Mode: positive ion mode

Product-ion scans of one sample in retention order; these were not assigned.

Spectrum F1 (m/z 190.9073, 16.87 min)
79.055, 6 | 89.039, 13 | 89.050, 3 | 90.044, 4 | 90.058, 4 | 91.052, 4 | 95.050, 3 | 103.056, 12 | 104.057, 5 | 105.070, 100 | 105.090, 4 | 106.073, 6 | 107.051, 4 | 122.036, 7 | 133.065, 94 | 134.069, 5 | 135.044, 6 | 135.060, 3

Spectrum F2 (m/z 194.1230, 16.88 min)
78.045, 2 | 79.054, 4 | 89.038, 5 | 103.056, 2 | 105.071, 23 | 106.076, 5 | 107.049, 33 | 107.069, 2 | 108.053, 6 | 133.065, 30 | 134.068, 6 | 135.044, 100 | 135.071, 5 | 136.047, 16 | 176.071, 3 | 192.142, 7

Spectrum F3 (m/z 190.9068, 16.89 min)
79.055, 14 | 89.039, 16 | 89.047, 5 | 90.048, 11 | 95.049, 5 | 103.056, 10 | 104.054, 4 | 105.070, 90 | 106.076, 3 | 106.904, 3 | 107.051, 6 | 118.042, 6 | 132.066, 2 | 133.065, 100 | 133.097, 4 | 134.070, 10 | 135.045, 6 | 174.089, 3

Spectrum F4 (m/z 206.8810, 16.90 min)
79.057, 19 | 103.050, 21 | 104.064, 20 | 105.068, 11 | 107.049, 11 | 121.089, 10 | 131.051, 9 | 134.093, 10 | 145.185, 6 | 147.080, 21 | 149.023, 9 | 149.060, 100 | 149.084, 11 | 149.103, 14 | 150.174, 6 | 166.099, 7 | 176.140, 9 | 190.146, 14

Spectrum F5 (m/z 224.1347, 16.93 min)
77.039, 6 | 79.054, 7 | 91.055, 45 | 92.059, 3 | 93.070, 58 | 94.076, 5 | 95.049, 7 | 103.054, 8 | 119.047, 11 | 120.056, 4 | 121.066, 49 | 122.068, 3 | 135.043, 4 | 155.975, 3 | 165.055, 100 | 166.059, 10 | 177.956, 3 | 222.113, 4

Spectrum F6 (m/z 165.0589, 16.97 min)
84.959, 100 | 88.957, 89 | 102.947, 47 | 104.950, 27 | 116.972, 52 | 117.946, 30 | 118.965, 58 | 118.980, 38 | 120.961, 28 | 132.961, 25 | 135.964, 25 | 137.986, 41 | 143.996, 27 | 150.961, 92 | 151.080, 34 | 152.955, 53 | 152.967, 26 | 154.966, 31

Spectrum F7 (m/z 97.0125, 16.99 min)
72.939, 29 | 87.006, 100

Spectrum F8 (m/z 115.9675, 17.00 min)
71.931, 38 | 73.943, 90 | 74.934, 25 | 77.941, 38 | 83.932, 30 | 84.937, 40 | 85.944, 57 | 88.930, 32 | 90.946, 33 | 94.942, 86 | 100.952, 49 | 102.056, 38 | 102.947, 100 | 104.019, 63 | 109.008, 68 | 113.926, 43 | 115.964, 54

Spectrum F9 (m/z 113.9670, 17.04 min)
72.936, 28 | 75.947, 17 | 86.942, 23 | 89.962, 23 | 90.946, 50 | 96.011, 36 | 98.006, 60 | 100.952, 27 | 101.910, 37 | 105.071, 14 | 107.012, 69 | 107.045, 27 | 107.083, 18 | 108.014, 62 | 108.958, 100

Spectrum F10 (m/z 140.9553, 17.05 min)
84.958, 25 | 88.944, 28 | 96.974, 35 | 101.940, 29 | 102.949, 44 | 112.115, 23 | 115.964, 34 | 116.927, 26 | 117.934, 29 | 119.952, 100 | 127.997, 22 | 128.952, 41 | 130.970, 23 | 131.951, 48 | 131.975, 77 | 132.015, 26 | 132.949, 27 | 136.953, 96

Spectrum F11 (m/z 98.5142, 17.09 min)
72.939, 92 | 87.005, 75 | 87.058, 62 | 90.950, 100 | 92.949, 48 | 94.965, 48 | 96.011, 58

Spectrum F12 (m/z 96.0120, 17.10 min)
87.005, 49 | 90.948, 40 | 96.009, 100

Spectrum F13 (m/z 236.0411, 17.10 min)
125.004, 33 | 132.957, 17 | 153.000, 13 | 153.945, 15 | 153.965, 12 | 154.963, 23 | 159.972, 16 | 165.034, 18 | 167.002, 13 | 167.971, 17 | 176.986, 100 | 177.987, 59 | 187.962, 15 | 193.030, 22 | 194.997, 26 | 199.997, 16 | 215.908, 17 | 219.884, 16

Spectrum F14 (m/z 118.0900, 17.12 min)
72.937, 6 | 85.998, 8 | 86.049, 5 | 90.899, 9 | 90.905, 9 | 93.946, 6 | 93.988, 7 | 105.018, 7 | 105.039, 17 | 105.047, 8 | 106.021, 9 | 107.022, 9 | 107.913, 6 | 108.957, 5 | 108.965, 6 | 113.964, 24 | 115.964, 21 | 118.088, 100

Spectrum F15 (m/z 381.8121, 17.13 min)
148.981, 25 | 197.883, 40 | 199.862, 23 | 209.892, 39 | 212.873, 34 | 215.904, 67 | 226.895, 100 | 254.885, 44 | 263.886, 27 | 270.877, 25 | 287.829, 37 | 302.870, 23 | 312.375, 30 | 335.868, 25 | 349.833, 35 | 352.824, 32 | 354.806, 27 | 359.854, 30

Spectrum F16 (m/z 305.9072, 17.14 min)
197.889, 21 | 198.896, 49 | 213.888, 39 | 214.898, 26 | 215.902, 44 | 221.900, 49 | 225.883, 37 | 226.896, 72 | 227.899, 35 | 231.901, 40 | 232.910, 22 | 253.884, 29 | 253.892, 28 | 254.891, 54 | 254.896, 44 | 255.879, 27 | 276.895, 36 | 282.884, 100

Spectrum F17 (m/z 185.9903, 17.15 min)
84.960, 25 | 105.035, 13 | 114.957, 21 | 116.973, 38 | 117.977, 23 | 120.956, 14 | 125.064, 14 | 132.967, 100 | 132.978, 31 | 133.981, 25 | 139.990, 25 | 142.081, 13 | 146.009, 15 | 146.960, 15 | 148.963, 66 | 150.957, 47 | 160.976, 19 | 164.988, 13

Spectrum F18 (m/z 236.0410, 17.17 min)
125.001, 14 | 132.997, 7 | 135.946, 8 | 135.969, 12 | 136.080, 5 | 136.951, 8 | 148.989, 19 | 153.955, 14 | 159.973, 6 | 170.984, 5 | 175.017, 12 | 176.985, 100 | 177.009, 10 | 177.985, 10 | 179.002, 6 | 194.997, 36 | 201.032, 5 | 226.900, 10

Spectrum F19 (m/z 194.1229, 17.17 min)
89.041, 14 | 90.046, 12 | 104.131, 9 | 105.072, 24 | 106.079, 9 | 107.051, 25 | 108.053, 14 | 125.013, 9 | 126.975, 9 | 131.972, 10 | 132.993, 11 | 133.065, 15 | 134.068, 9 | 135.044, 100 | 136.045, 20 | 140.955, 17 | 146.974, 9 | 194.120, 56

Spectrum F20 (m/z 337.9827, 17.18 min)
197.896, 19 | 198.851, 17 | 208.877, 14 | 208.896, 22 | 215.901, 42 | 226.894, 100 | 243.904, 13 | 251.894, 17 | 253.879, 46 | 254.894, 42 | 256.889, 21 | 271.878, 14 | 272.855, 39 | 272.884, 21 | 274.855, 20 | 280.910, 16 | 295.909, 14 | 295.929, 14

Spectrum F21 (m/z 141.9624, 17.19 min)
90.948, 61 | 93.931, 5 | 96.009, 19 | 101.944, 17 | 103.949, 19 | 106.943, 24 | 113.963, 63 | 116.974, 78 | 117.948, 14 | 118.948, 50 | 118.957, 23 | 119.959, 25 | 131.975, 100 | 131.988, 18 | 133.971, 19 | 135.047, 21 | 136.956, 35

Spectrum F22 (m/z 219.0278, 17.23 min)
118.944, 15 | 125.961, 13 | 130.979, 12 | 131.976, 10 | 132.995, 24 | 134.972, 15 | 136.954, 24 | 148.989, 22 | 153.956, 23 | 154.963, 14 | 159.972, 20 | 162.966, 10 | 176.985, 100 | 177.002, 21 | 177.981, 25 | 177.996, 11 | 194.996, 46 | 200.000, 20

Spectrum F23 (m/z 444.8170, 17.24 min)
149.021, 42 | 154.088, 42 | 190.028, 31 | 226.893, 100 | 240.935, 28 | 296.065, 27 | 310.262, 31 | 314.816, 57 | 328.818, 39 | 336.820, 29 | 354.801, 44 | 354.816, 30 | 359.848, 36 | 365.849, 32 | 381.810, 86 | 399.818, 64 | 401.824, 34 | 426.828, 34

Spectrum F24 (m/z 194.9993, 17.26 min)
79.055, 5 | 83.930, 7 | 89.032, 5 | 90.062, 6 | 91.056, 5 | 106.074, 6 | 107.049, 42 | 107.062, 6 | 117.934, 6 | 125.963, 5 | 132.956, 9 | 135.045, 100 | 136.959, 6 | 137.047, 10 | 149.972, 5 | 153.957, 5 | 190.960, 5 | 190.991, 9

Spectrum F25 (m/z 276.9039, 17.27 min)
130.980, 6 | 132.997, 8 | 136.954, 8 | 148.989, 14 | 149.023, 13 | 149.988, 6 | 153.957, 12 | 158.975, 9 | 162.968, 7 | 174.992, 7 | 176.985, 100 | 177.988, 9 | 178.997, 9 | 194.995, 31 | 200.003, 6 | 203.001, 29 | 219.035, 6 | 236.035, 18

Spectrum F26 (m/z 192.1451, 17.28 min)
89.041, 14 | 89.050, 18 | 95.064, 16 | 105.074, 15 | 107.106, 12 | 113.965, 24 | 118.979, 12 | 120.959, 12 | 120.976, 12 | 121.966, 23 | 125.001, 17 | 130.909, 14 | 133.065, 40 | 133.077, 13 | 134.074, 14 | 135.044, 100 | 138.956, 14 | 151.939, 11

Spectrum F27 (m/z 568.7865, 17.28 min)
285.816, 38 | 316.837, 31 | 326.804, 33 | 326.818, 35 | 336.805, 100 | 352.865, 29 | 354.809, 66 | 355.820, 30 | 381.792, 37 | 381.808, 57 | 384.814, 39 | 482.748, 30 | 485.776, 33 | 486.739, 38 | 487.720, 31 | 498.741, 39 | 527.748, 31 | 544.741, 32

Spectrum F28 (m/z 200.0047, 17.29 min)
89.964, 14 | 113.964, 25 | 115.979, 23 | 125.001, 15 | 131.973, 100 | 132.001, 23 | 132.971, 24 | 132.994, 23 | 136.952, 18 | 146.961, 14 | 148.990, 28 | 149.985, 29 | 149.987, 20 | 157.973, 18 | 159.969, 73 | 162.969, 25 | 176.983, 24 | 177.979, 34

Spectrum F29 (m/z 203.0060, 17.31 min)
108.957, 39 | 131.972, 54 | 132.973, 31 | 132.991, 42 | 132.998, 24 | 134.974, 34 | 136.954, 41 | 148.992, 61 | 150.958, 27 | 150.972, 31 | 151.987, 27 | 154.962, 38 | 159.971, 100 | 160.972, 37 | 167.003, 35 | 176.985, 31 | 177.979, 27 | 194.993, 26

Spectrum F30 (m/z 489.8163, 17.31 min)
226.898, 100 | 247.163, 29 | 265.914, 31 | 285.819, 75 | 287.831, 48 | 301.818, 93 | 323.830, 32 | 330.810, 64 | 354.811, 55 | 360.810, 33 | 375.326, 30 | 381.792, 39 | 390.897, 32 | 399.814, 52 | 405.816, 33 | 446.756, 34 | 446.809, 45 | 489.812, 95

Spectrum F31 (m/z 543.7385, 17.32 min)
264.924, 26 | 271.028, 25 | 284.917, 27 | 287.829, 36 | 301.810, 100 | 325.287, 24 | 343.823, 44 | 361.830, 44 | 373.886, 25 | 386.805, 35 | 391.781, 24 | 401.823, 25 | 416.737, 26 | 451.792, 25 | 453.739, 32 | 475.857, 26 | 493.731, 26 | 516.783, 46

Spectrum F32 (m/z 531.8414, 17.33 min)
226.892, 31 | 285.814, 16 | 302.823, 22 | 326.816, 19 | 332.833, 19 | 336.805, 17 | 344.826, 23 | 354.813, 86 | 381.798, 21 | 426.797, 20 | 426.803, 29 | 487.817, 29 | 488.710, 17 | 489.808, 100 | 491.821, 17 | 501.841, 18 | 503.831, 31 | 521.869, 18

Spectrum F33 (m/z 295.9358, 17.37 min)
97.079, 19 | 131.980, 22 | 133.974, 21 | 181.159, 21 | 189.893, 20 | 213.905, 19 | 215.905, 35 | 226.898, 100 | 234.903, 20 | 235.278, 20 | 244.922, 23 | 249.919, 38 | 252.899, 29 | 253.879, 30 | 254.893, 53 | 255.888, 44 | 268.971, 21 | 276.876, 22

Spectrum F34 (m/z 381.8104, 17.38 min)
208.885, 25 | 210.926, 21 | 213.885, 27 | 215.903, 59 | 225.888, 26 | 226.893, 100 | 226.912, 20 | 253.876, 25 | 254.897, 27 | 276.887, 22 | 282.896, 23 | 291.892, 26 | 293.902, 27 | 296.915, 26 | 296.932, 24 | 301.814, 26 | 320.898, 34 | 341.855, 27

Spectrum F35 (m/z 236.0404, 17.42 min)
90.949, 6 | 100.967, 5 | 107.956, 5 | 118.943, 8 | 125.004, 8 | 125.012, 5 | 136.950, 11 | 136.959, 5 | 153.959, 17 | 154.967, 6 | 158.975, 6 | 162.972, 7 | 175.020, 7 | 176.985, 100 | 177.978, 16 | 177.993, 7 | 194.995, 18 | 219.033, 8

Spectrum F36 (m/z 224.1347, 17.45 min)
77.038, 7 | 91.057, 42 | 91.066, 21 | 92.061, 9 | 93.070, 19 | 121.066, 18 | 132.965, 11 | 132.975, 8 | 159.958, 7 | 163.043, 11 | 165.057, 100 | 165.079, 7 | 169.036, 7 | 170.992, 11 | 177.978, 7 | 179.131, 8 | 200.949, 8 | 202.962, 9

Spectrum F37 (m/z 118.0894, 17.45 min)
87.006, 11 | 89.964, 9 | 90.944, 15 | 96.008, 13 | 98.955, 8 | 99.948, 22 | 101.849, 4 | 102.854, 3 | 105.039, 15 | 107.045, 4 | 110.949, 4 | 111.982, 16 | 113.963, 28 | 115.982, 8 | 118.086, 100

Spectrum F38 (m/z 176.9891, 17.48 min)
72.939, 19 | 100.968, 26 | 102.948, 19 | 104.963, 19 | 106.992, 20 | 118.081, 22 | 120.958, 35 | 132.975, 22 | 132.996, 50 | 136.951, 19 | 137.041, 100 | 138.036, 17 | 141.959, 22 | 148.982, 34 | 149.982, 46 | 150.975, 22 | 154.967, 17 | 160.976, 17

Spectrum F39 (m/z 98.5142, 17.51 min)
71.926, 33 | 72.935, 63 | 74.980, 23 | 89.942, 40 | 90.949, 100 | 96.011, 80

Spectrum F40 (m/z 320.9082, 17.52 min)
109.101, 9 | 131.972, 10 | 180.893, 12 | 198.899, 30 | 215.904, 30 | 215.934, 8 | 224.900, 8 | 226.894, 100 | 244.895, 9 | 253.873, 9 | 253.883, 13 | 254.887, 35 | 280.868, 39 | 293.897, 11 | 295.929, 14 | 296.945, 17 | 298.877, 11 | 298.891, 26

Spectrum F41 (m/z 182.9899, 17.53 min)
86.936, 12 | 89.938, 22 | 99.952, 14 | 110.072, 9 | 113.963, 34 | 115.951, 11 | 118.941, 18 | 124.951, 10 | 129.979, 10 | 131.973, 100 | 135.957, 10 | 136.952, 20 | 141.957, 20 | 149.985, 20 | 157.011, 11 | 159.972, 41 | 177.972, 23 | 177.981, 28

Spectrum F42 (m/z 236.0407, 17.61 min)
102.943, 14 | 118.939, 15 | 130.977, 13 | 135.948, 13 | 135.966, 49 | 136.954, 11 | 148.991, 40 | 152.999, 21 | 153.955, 12 | 154.962, 14 | 162.968, 12 | 174.990, 23 | 176.985, 100 | 177.977, 18 | 186.990, 12 | 193.026, 23 | 194.994, 36 | 201.009, 12

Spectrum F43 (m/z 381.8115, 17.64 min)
99.002, 14 | 198.895, 27 | 215.900, 52 | 226.896, 100 | 226.914, 18 | 227.885, 18 | 227.897, 17 | 231.895, 16 | 235.883, 23 | 243.893, 15 | 254.887, 17 | 294.897, 39 | 296.937, 29 | 298.883, 18 | 301.825, 19 | 324.026, 14 | 357.905, 14 | 376.900, 15

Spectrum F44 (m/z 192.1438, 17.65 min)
77.038, 15 | 105.072, 18 | 105.082, 13 | 106.076, 16 | 107.051, 32 | 122.978, 8 | 123.969, 15 | 132.896, 7 | 133.067, 24 | 134.986, 15 | 135.043, 100 | 135.943, 17 | 149.987, 14 | 168.980, 15 | 183.000, 11 | 188.943, 15 | 188.960, 9 | 192.140, 15

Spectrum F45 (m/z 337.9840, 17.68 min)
198.900, 100 | 213.887, 47 | 226.892, 98 | 226.896, 76 | 226.922, 25 | 253.885, 80 | 254.889, 76 | 255.894, 43 | 266.911, 66 | 273.856, 29 | 276.905, 35 | 277.896, 26 | 280.869, 46 | 286.886, 30 | 290.940, 27 | 295.928, 39 | 298.879, 37 | 322.960, 27

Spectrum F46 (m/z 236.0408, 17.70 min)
90.957, 6 | 97.012, 12 | 116.967, 9 | 125.005, 16 | 132.995, 13 | 134.963, 7 | 135.949, 8 | 150.047, 6 | 153.959, 16 | 154.965, 9 | 175.018, 11 | 176.985, 100 | 177.052, 8 | 177.985, 28 | 180.979, 12 | 193.005, 6 | 193.031, 18 | 194.996, 21

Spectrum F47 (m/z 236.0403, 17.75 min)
90.947, 28 | 117.960, 9 | 125.002, 41 | 130.975, 13 | 130.979, 19 | 136.952, 13 | 144.960, 11 | 148.989, 16 | 151.009, 15 | 152.999, 13 | 153.958, 19 | 154.010, 11 | 158.973, 13 | 161.984, 16 | 176.986, 100 | 177.985, 28 | 194.995, 28 | 196.005, 11

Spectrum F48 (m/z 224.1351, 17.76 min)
91.054, 66 | 93.070, 45 | 93.087, 11 | 95.046, 8 | 103.053, 7 | 119.048, 21 | 120.055, 12 | 121.070, 25 | 138.980, 7 | 141.125, 7 | 153.003, 7 | 154.958, 7 | 157.002, 7 | 163.034, 8 | 165.054, 100 | 178.990, 8 | 196.983, 7 | 197.009, 7

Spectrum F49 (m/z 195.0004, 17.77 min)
100.955, 10 | 101.941, 17 | 105.035, 14 | 107.050, 100 | 107.072, 13 | 108.053, 39 | 126.008, 12 | 126.998, 10 | 135.043, 78 | 138.064, 11 | 142.951, 12 | 146.998, 12 | 149.064, 8 | 167.971, 10 | 170.958, 18 | 176.976, 10 | 188.924, 13 | 193.030, 14

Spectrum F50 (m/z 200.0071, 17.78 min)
84.959, 60 | 90.947, 41 | 100.968, 22 | 113.964, 69 | 118.941, 29 | 125.961, 50 | 129.996, 27 | 130.996, 20 | 131.976, 100 | 132.995, 26 | 146.982, 20 | 148.977, 36 | 148.988, 23 | 151.008, 34 | 159.971, 87 | 175.990, 27 | 176.986, 48 | 177.978, 86

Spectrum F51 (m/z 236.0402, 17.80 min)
122.976, 11 | 125.002, 11 | 132.998, 24 | 135.963, 7 | 148.990, 9 | 151.950, 7 | 162.966, 7 | 167.002, 16 | 174.988, 17 | 175.016, 11 | 176.984, 100 | 180.987, 8 | 193.030, 11 | 193.045, 7 | 193.986, 15 | 194.997, 19 | 195.020, 10 | 215.901, 12

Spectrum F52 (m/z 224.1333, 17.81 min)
91.056, 60 | 93.069, 73 | 95.047, 15 | 103.051, 14 | 120.055, 11 | 121.066, 43 | 136.048, 10 | 165.053, 100 | 165.087, 16 | 166.056, 15 | 179.123, 10 | 181.001, 10 | 191.994, 10 | 198.910, 10 | 201.990, 10 | 206.085, 11 | 217.067, 10 | 224.132, 56

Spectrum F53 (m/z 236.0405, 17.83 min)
90.946, 6 | 102.948, 8 | 125.006, 14 | 132.998, 10 | 134.975, 9 | 135.945, 10 | 135.976, 11 | 136.953, 8 | 153.955, 14 | 161.983, 9 | 166.951, 6 | 166.999, 7 | 176.985, 100 | 177.983, 16 | 193.043, 8 | 194.995, 32 | 206.950, 6 | 219.028, 9

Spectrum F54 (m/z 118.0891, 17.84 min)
101.060, 14 | 105.016, 16 | 106.014, 17 | 115.008, 16 | 118.087, 100

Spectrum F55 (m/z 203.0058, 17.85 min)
84.962, 25 | 90.946, 25 | 113.962, 47 | 115.943, 25 | 115.984, 26 | 118.937, 40 | 118.946, 64 | 128.106, 25 | 131.976, 59 | 131.988, 24 | 137.964, 25 | 148.946, 24 | 149.983, 24 | 159.969, 100 | 167.041, 27 | 172.003, 42 | 176.981, 60 | 176.995, 49

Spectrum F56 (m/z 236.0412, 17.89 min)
102.955, 10 | 125.006, 13 | 125.960, 13 | 148.990, 11 | 149.988, 13 | 153.957, 31 | 158.977, 13 | 161.985, 13 | 163.978, 22 | 175.974, 10 | 176.987, 100 | 177.991, 25 | 191.005, 12 | 193.030, 19 | 193.984, 13 | 194.983, 12 | 194.993, 16 | 203.003, 13

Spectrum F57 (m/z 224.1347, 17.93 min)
91.053, 50 | 93.070, 38 | 94.073, 22 | 95.049, 17 | 101.068, 10 | 119.044, 14 | 121.067, 36 | 121.075, 11 | 136.975, 10 | 149.024, 13 | 159.974, 19 | 160.080, 10 | 165.055, 100 | 165.067, 29 | 183.004, 10 | 204.971, 10 | 216.918, 12 | 222.112, 10

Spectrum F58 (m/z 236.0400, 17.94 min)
125.004, 12 | 125.961, 10 | 130.979, 11 | 136.954, 9 | 148.989, 12 | 151.007, 6 | 153.002, 19 | 153.956, 12 | 158.985, 10 | 162.968, 19 | 165.994, 6 | 166.030, 7 | 176.986, 100 | 177.980, 19 | 180.984, 6 | 193.030, 17 | 193.986, 7 | 194.997, 41

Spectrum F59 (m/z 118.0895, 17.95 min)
72.939, 7 | 88.943, 10 | 111.984, 16 | 112.964, 6 | 118.086, 100

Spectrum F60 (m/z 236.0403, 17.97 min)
78.996, 13 | 90.946, 10 | 106.991, 15 | 109.066, 9 | 112.956, 12 | 125.003, 34 | 135.971, 9 | 148.992, 15 | 152.997, 13 | 153.959, 34 | 154.968, 9 | 162.965, 12 | 165.031, 8 | 176.985, 100 | 177.985, 20 | 194.993, 30 | 200.002, 11 | 200.028, 8
